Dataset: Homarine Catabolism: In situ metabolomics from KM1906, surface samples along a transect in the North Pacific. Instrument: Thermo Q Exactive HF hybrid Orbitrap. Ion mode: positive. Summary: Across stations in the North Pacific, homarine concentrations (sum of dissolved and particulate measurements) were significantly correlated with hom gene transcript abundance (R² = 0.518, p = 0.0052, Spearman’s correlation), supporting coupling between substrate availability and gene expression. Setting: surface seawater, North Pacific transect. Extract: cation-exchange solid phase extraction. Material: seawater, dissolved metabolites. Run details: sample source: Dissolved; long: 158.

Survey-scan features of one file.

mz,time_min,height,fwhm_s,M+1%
702.215,1.43,3.4e4,6,-
472.437,1.43,3.3e4,7,-
371.102,1.43,2.6e4,6,-
444.405,1.43,2.5e4,7,-
776.234,1.43,2.1e4,4,74
313.176,1.43,2.0e4,73,-
401.888,1.43,1.6e4,26,-
532.440,1.44,4.9e4,8,41
335.011,1.44,4.7e4,7,-
463.131,1.44,2.3e4,7,-
419.316,1.44,2.0e4,7,-
406.139,1.44,1.5e4,7,-
560.471,1.46,4.3e4,8,49
141.091,1.46,1.9e4,10,-
389.112,1.48,3.3e4,9,-
297.083,1.48,2.2e4,9,-
227.368,1.48,1.8e4,16,-
223.064,1.49,3.3e4,9,-
416.374,1.49,2.5e4,18,-
433.242,1.51,7.1e4,12,-
195.123,1.52,2.3e4,20,-
156.991,1.52,2.2e4,11,-
462.276,1.52,1.9e4,6,-
73.040,1.52,1.5e4,6,-
119.086,1.55,3.2e4,29,-
312.041,1.55,2.5e4,20,-
473.265,1.55,2.3e4,7,-
533.281,1.55,1.9e4,8,-
124.112,1.55,1.7e4,7,-
264.145,1.57,6.5e4,6,-
246.149,1.57,3.6e4,11,-
360.181,1.57,2.7e4,14,-
328.223,1.57,2.5e4,8,-
96.056,1.57,2.0e4,8,-
488.301,1.57,1.9e4,7,-
404.207,1.57,1.9e4,9,-
67.030,1.57,1.6e4,22,-
399.892,1.57,1.5e4,14,-
283.133,1.58,2.3e4,7,-
322.186,1.58,2.1e4,9,-
227.363,1.58,1.7e4,12,-
249.185,1.58,1.6e4,9,-
277.129,1.58,1.5e4,8,-
222.170,1.60,2.1e4,7,-
294.952,1.62,7.0e4,19,-
280.212,1.62,6.8e4,9,-
292.223,1.62,3.5e4,9,-
171.138,1.62,3.3e4,22,-
250.165,1.62,3.2e4,11,-
328.191,1.62,3.0e4,11,-
269.175,1.62,2.8e4,10,-
236.165,1.62,2.5e4,11,-
356.280,1.62,1.7e4,16,-
181.122,1.63,6.9e4,17,-
230.175,1.63,6.5e4,10,-
195.138,1.63,5.7e4,16,-
123.081,1.63,5.7e4,26,-
354.099,1.63,3.9e4,14,-
197.154,1.63,3.9e4,16,-
286.202,1.63,3.5e4,21,-
287.179,1.63,3.4e4,15,-
314.233,1.63,3.1e4,13,-
172.170,1.63,2.6e4,20,-
160.023,1.63,2.4e4,20,-
207.138,1.63,2.3e4,18,-
221.154,1.63,2.3e4,13,-
265.122,1.63,2.3e4,5,-
227.103,1.63,2.2e4,6,-
155.047,1.63,2.2e4,8,-
282.170,1.63,2.0e4,6,-
288.253,1.63,1.8e4,34,-
312.217,1.63,1.8e4,8,-
276.182,1.63,1.7e4,7,-
202.144,1.65,7.3e4,8,-
191.164,1.65,5.7e4,10,-
192.138,1.65,4.9e4,21,-
109.065,1.65,4.5e4,14,-
335.979,1.65,3.9e4,78,-
316.189,1.65,3.7e4,9,-
213.149,1.65,3.3e4,27,-
272.143,1.65,2.7e4,6,-
258.207,1.65,2.7e4,19,-
262.144,1.65,2.6e4,6,-
332.186,1.65,2.5e4,58,-
308.207,1.65,1.9e4,8,-
234.170,1.65,1.8e4,9,-
294.228,1.65,1.7e4,6,-
261.121,1.66,5.3e4,18,-
249.170,1.66,4.5e4,7,-
313.996,1.66,4.4e4,19,-
157.123,1.66,3.4e4,9,-
310.223,1.66,3.4e4,10,-
309.227,1.66,3.3e4,9,-
209.117,1.66,2.6e4,9,-
302.233,1.66,2.0e4,11,-
274.165,1.66,1.8e4,9,-
211.169,1.66,1.7e4,8,-
250.051,1.68,7.2e4,9,-
173.081,1.68,6.2e4,9,-
262.165,1.68,6.0e4,10,-
252.217,1.68,5.5e4,7,-
266.196,1.68,4.9e4,7,-
239.164,1.68,2.8e4,16,-
238.165,1.68,2.5e4,8,-
288.181,1.68,2.5e4,12,-
316.212,1.68,2.4e4,12,-
221.138,1.68,2.3e4,5,-
326.254,1.68,2.2e4,8,-
179.107,1.68,2.1e4,5,-
302.196,1.68,2.0e4,9,-
255.159,1.70,7.0e4,10,-
183.138,1.70,5.8e4,8,-
225.149,1.70,4.4e4,20,-
83.086,1.70,4.2e4,11,-
260.222,1.70,3.9e4,8,-
178.123,1.70,3.5e4,39,-
206.140,1.70,2.9e4,19,-
151.097,1.70,2.7e4,14,-
177.149,1.70,2.0e4,4,-
179.143,1.70,1.7e4,9,-
272.186,1.71,7.3e4,8,-
169.086,1.71,6.0e4,11,-
101.097,1.71,4.5e4,7,-
215.164,1.71,4.4e4,6,-
140.011,1.71,3.6e4,8,-
113.060,1.71,3.5e4,17,-
240.181,1.71,3.4e4,17,-
363.176,1.71,2.9e4,6,-
277.084,1.71,2.8e4,5,-
246.207,1.71,2.7e4,13,-
193.123,1.71,2.6e4,12,-
142.004,1.71,2.6e4,36,-
362.170,1.73,5.9e4,7,-
268.212,1.73,5.9e4,7,-
232.191,1.73,4.8e4,12,-
290.269,1.73,4.7e4,126,-
197.117,1.73,4.2e4,15,-
222.149,1.73,3.3e4,32,-
233.078,1.73,3.3e4,5,-
133.101,1.73,2.6e4,9,-
71.050,1.73,2.1e4,13,-
225.190,1.73,2.0e4,7,-
136.112,1.73,1.9e4,6,-
272.222,1.73,1.8e4,11,-
276.217,1.73,1.6e4,5,-
492.324,1.74,5.5e4,85,37
211.133,1.74,5.3e4,16,-
296.243,1.74,5.0e4,8,-
708.512,1.74,3.8e4,120,-
296.093,1.74,3.5e4,5,-
208.170,1.74,3.2e4,13,-
316.165,1.74,3.1e4,8,-
186.113,1.74,2.6e4,10,-
242.175,1.74,2.2e4,17,-
264.160,1.74,2.1e4,24,-
318.228,1.74,2.0e4,9,-
203.107,1.74,1.7e4,8,-
169.122,1.76,7.2e4,15,-
130.123,1.76,6.7e4,7,-
107.086,1.76,5.8e4,34,-
151.112,1.76,5.3e4,17,-
164.107,1.76,4.3e4,13,-
169.134,1.76,4.3e4,10,-
226.144,1.76,4.2e4,37,-
199.169,1.76,4.0e4,9,-
274.049,1.76,3.8e4,8,-
252.102,1.76,3.8e4,11,-
227.164,1.76,3.5e4,22,-
273.017,1.76,3.5e4,6,-
188.107,1.76,3.5e4,18,-
131.107,1.76,3.1e4,10,-
353.936,1.76,3.0e4,19,-
243.207,1.76,2.8e4,32,-
290.233,1.76,2.7e4,13,-
291.137,1.76,2.7e4,8,-
304.212,1.76,2.5e4,16,-
88.051,1.76,2.4e4,93,-
178.086,1.76,2.3e4,8,-
235.170,1.76,1.9e4,17,-
223.169,1.76,1.8e4,18,-
303.174,1.77,7.7e4,7,-
123.117,1.77,6.3e4,21,-
91.042,1.77,5.9e4,16,-
97.065,1.77,5.2e4,25,-
251.128,1.77,4.3e4,6,-
77.039,1.77,3.8e4,20,-
268.155,1.77,3.8e4,17,-
268.041,1.77,3.5e4,5,-
106.053,1.77,3.2e4,49,-
227.359,1.77,3.1e4,13,-
137.096,1.77,3.0e4,18,-
260.186,1.77,3.0e4,14,-
241.144,1.77,2.9e4,22,-
147.081,1.77,2.4e4,33,-
145.134,1.77,2.4e4,9,-
181.086,1.77,1.9e4,8,-
266.139,1.77,1.8e4,5,-
243.159,1.77,1.8e4,10,-
223.097,1.79,6.9e4,12,-
218.139,1.79,6.7e4,8,-
